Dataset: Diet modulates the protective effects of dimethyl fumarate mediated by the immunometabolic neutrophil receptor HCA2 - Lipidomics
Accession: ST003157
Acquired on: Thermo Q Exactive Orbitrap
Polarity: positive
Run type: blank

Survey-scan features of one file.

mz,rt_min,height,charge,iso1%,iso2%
407.045,0.24,3.0e4,-,-,-
407.009,0.24,2.5e4,-,-,-
782.436,1.27,1.9e5,-,-,-
784.433,1.27,1.9e5,-,-,-
489.311,1.27,1.6e5,1,45,-
414.758,1.27,1.3e5,-,-,-
511.324,1.27,1.1e5,2,43,-
392.746,1.27,8.3e4,-,-,-
527.076,1.27,8.0e4,-,-,-
527.155,1.27,7.1e4,-,-,-
613.336,1.29,2.6e5,1,33,-
828.509,1.29,2.5e5,1,40,-
798.410,1.29,2.3e5,-,-,-
800.407,1.29,2.2e5,-,-,-
635.380,1.29,2.0e5,1,59,-
673.336,1.29,2.0e5,-,-,-
547.329,1.29,1.9e5,1,51,-
796.415,1.29,1.8e5,-,-,-
872.536,1.29,1.7e5,1,28,-
343.043,1.29,1.5e5,-,-,-
657.362,1.29,1.5e5,-,-,-
768.454,1.29,1.5e5,-,-,-
679.406,1.29,1.4e5,-,-,-
467.298,1.29,1.4e5,2,67,-
445.285,1.29,1.3e5,1,27,-
812.479,1.29,1.3e5,-,-,-
591.354,1.29,1.2e5,-,-,-
506.313,1.29,1.2e5,-,-,-
723.431,1.29,1.0e5,-,-,-
916.562,1.29,9.7e4,1,64,-
594.365,1.29,9.0e4,-,-,-
900.530,1.29,8.5e4,-,-,-
511.082,1.29,8.4e4,-,-,-
778.442,1.29,7.9e4,-,-,-
436.771,1.29,7.3e4,-,-,-
448.664,1.29,7.2e4,-,-,-
960.587,1.29,7.2e4,-,-,-
423.180,1.29,5.7e4,-,-,-
370.256,1.29,5.7e4,-,-,-
401.259,1.29,5.5e4,-,-,-
666.386,1.29,5.3e4,-,-,-
495.087,1.29,5.2e4,-,-,-
489.813,1.29,4.4e4,-,-,-
684.199,1.29,3.6e4,-,-,-
724.427,1.31,2.6e5,-,-,-
284.183,1.31,2.2e5,-,-,-
423.272,1.31,1.6e5,-,-,-
275.108,1.31,1.4e5,-,-,-
462.287,1.31,1.3e5,-,-,-
453.340,1.31,1.1e5,-,-,-
550.339,1.31,1.1e5,-,-,-
534.308,1.31,1.1e5,-,-,-
283.173,1.31,1.1e5,-,-,-
856.505,1.31,1.0e5,-,-,-
325.225,1.31,9.4e4,-,-,-
446.256,1.31,9.3e4,-,-,-
328.245,1.31,9.2e4,-,-,-
504.334,1.31,9.0e4,-,-,-
430.693,1.31,8.7e4,-,-,-
485.355,1.31,8.4e4,-,-,-
412.206,1.31,8.2e4,-,-,-
319.134,1.31,7.9e4,-,-,-
362.219,1.31,7.8e4,-,-,-
694.415,1.31,7.6e4,-,-,-
275.144,1.31,6.9e4,-,-,-
533.336,1.31,6.8e4,-,-,-
592.350,1.31,6.7e4,-,-,-
710.412,1.31,6.4e4,-,-,-
548.360,1.31,5.9e4,-,-,-
326.229,1.31,5.9e4,-,-,-
258.108,1.31,5.6e4,-,-,-
578.334,1.31,5.5e4,-,-,-
490.282,1.31,5.5e4,-,-,-
384.232,1.31,4.2e4,-,-,-
680.402,1.34,1.4e5,-,-,-
289.160,1.34,7.5e4,-,-,-
287.125,1.34,5.0e4,-,-,-
418.261,1.34,3.8e4,-,-,-
310.235,1.34,3.3e4,-,-,-
313.189,1.36,1.0e5,-,-,-
460.308,1.36,5.2e4,-,-,-
367.199,1.36,3.6e4,-,-,-
347.202,1.36,2.8e4,-,-,-
273.165,1.39,7.0e4,-,-,-
296.256,1.39,6.5e4,-,-,-
278.246,1.39,3.0e4,-,-,-
357.006,1.39,3.0e4,-,-,-
307.152,1.42,2.7e5,1,19,-
329.133,1.42,6.3e4,-,-,-
549.082,1.42,4.9e4,-,-,-
296.181,1.42,4.8e4,-,-,-
551.078,1.42,4.2e4,-,-,-
614.241,1.42,3.7e4,-,-,-
393.113,1.42,2.9e4,-,-,-
257.134,1.42,2.9e4,-,-,-
333.048,1.42,2.8e4,-,-,-
565.186,1.42,2.3e4,-,-,-
329.155,1.42,2.2e4,-,-,-
266.171,1.44,1.1e5,1,14,-
263.100,1.44,5.4e4,-,-,-
355.010,1.44,3.6e4,-,-,-
330.143,1.44,3.5e4,-,-,-
289.142,1.44,3.3e4,-,-,-
327.176,1.44,2.6e4,-,-,-
341.220,1.44,2.6e4,-,-,-
305.111,1.44,2.5e4,-,-,-
288.096,1.44,2.4e4,-,-,-
265.097,1.44,2.2e4,-,-,-
315.053,1.47,9.7e4,1,17,63
299.108,1.47,8.7e4,1,13,-
270.241,1.47,8.6e4,1,17,-
619.197,1.47,7.2e4,1,30,-
725.202,1.47,4.3e4,-,-,-
727.199,1.47,3.8e4,-,-,-
327.030,1.47,2.7e4,-,-,-
442.168,1.47,2.5e4,-,-,-
282.202,1.49,1.3e5,1,16,-
343.113,1.49,8.2e4,1,19,-
739.229,1.49,4.2e4,1,30,-
295.086,1.49,3.5e4,-,-,-
284.257,1.52,6.9e4,1,14,-
314.148,1.52,6.4e4,1,14,38
275.090,1.52,6.0e4,1,15,-
254.246,1.52,4.3e4,-,-,-
447.124,1.52,3.8e4,-,-,-
793.240,1.52,3.4e4,1,44,-
278.171,1.52,3.4e4,-,-,-
610.254,1.52,3.3e4,-,-,-
443.231,1.52,2.7e4,-,-,-
365.192,1.52,2.5e4,-,-,-
427.041,1.52,2.2e4,-,-,-
432.236,1.54,1.6e5,1,27,6
306.289,1.54,9.4e4,1,21,-
250.176,1.54,8.9e4,1,17,-
267.095,1.54,7.6e4,-,-,-
261.109,1.54,5.0e4,-,-,-
361.233,1.54,5.0e4,1,23,-
396.160,1.54,4.3e4,1,21,97
668.253,1.54,4.2e4,1,35,-
381.187,1.54,3.6e4,1,19,-
397.053,1.54,3.5e4,-,-,-
339.251,1.54,3.4e4,-,-,-
573.173,1.54,2.9e4,-,-,-
641.160,1.54,2.7e4,-,-,-
505.185,1.54,2.6e4,-,-,-
357.129,1.54,2.5e4,-,-,-
345.038,1.54,2.3e4,-,-,-
311.103,1.54,2.2e4,-,-,-
387.178,1.57,2.4e5,1,23,5
409.160,1.57,1.6e5,1,26,-
673.208,1.57,4.5e4,1,30,-
507.197,1.57,3.6e4,1,36,-
301.074,1.57,3.2e4,1,25,-
465.040,1.57,3.1e4,-,-,-
403.070,1.57,2.5e4,-,-,-
411.069,1.57,2.4e4,-,-,-
277.076,1.57,2.4e4,-,-,-
425.134,1.59,4.1e4,1,29,-
502.242,1.59,3.5e4,1,34,-
335.147,1.62,3.2e5,1,17,2
389.156,1.62,3.0e5,1,20,3
317.137,1.62,7.2e4,1,19,-
363.179,1.62,5.4e4,1,27,-
280.187,1.62,4.9e4,-,-,-
352.245,1.62,4.1e4,1,21,-
320.148,1.62,3.2e4,-,-,-
507.219,1.64,3.9e4,1,31,-
295.072,1.64,2.9e4,1,18,-
274.190,1.64,2.6e4,-,-,-
543.144,1.64,2.4e4,-,-,-
264.195,1.66,2.4e5,1,15,-
341.195,1.66,3.5e4,1,21,-
395.205,1.66,3.2e4,-,-,-
446.238,1.66,2.8e4,1,19,-
349.163,1.66,2.7e4,-,-,-
457.182,1.66,2.4e4,-,-,-
498.203,1.66,2.3e4,1,43,-
462.357,1.66,2.2e4,1,32,-
435.198,1.68,1.3e5,1,21,14
279.115,1.68,1.0e5,1,17,4
415.210,1.68,3.4e4,1,25,-
311.184,1.68,2.5e4,-,-,-
333.166,1.68,2.5e4,-,-,-
419.239,1.71,1.4e5,1,22,-
303.122,1.71,7.0e4,1,20,-
435.213,1.71,3.5e4,1,26,-
267.122,1.71,2.6e4,1,19,-
403.172,1.71,2.5e4,1,26,-
323.184,1.71,2.2e4,-,-,-
337.104,1.73,6.2e4,1,17,16
343.295,1.75,2.6e5,1,21,2
365.277,1.75,2.1e5,1,19,2
504.280,1.75,4.3e4,1,24,-
364.245,1.75,4.0e4,1,19,-
302.937,1.75,3.0e4,-,-,-
272.258,1.78,1.1e5,1,16,-
364.907,1.78,2.5e4,-,-,-
304.299,1.83,7.7e4,1,21,-
289.216,1.83,2.3e4,-,-,-
285.094,1.88,8.6e4,1,20,-
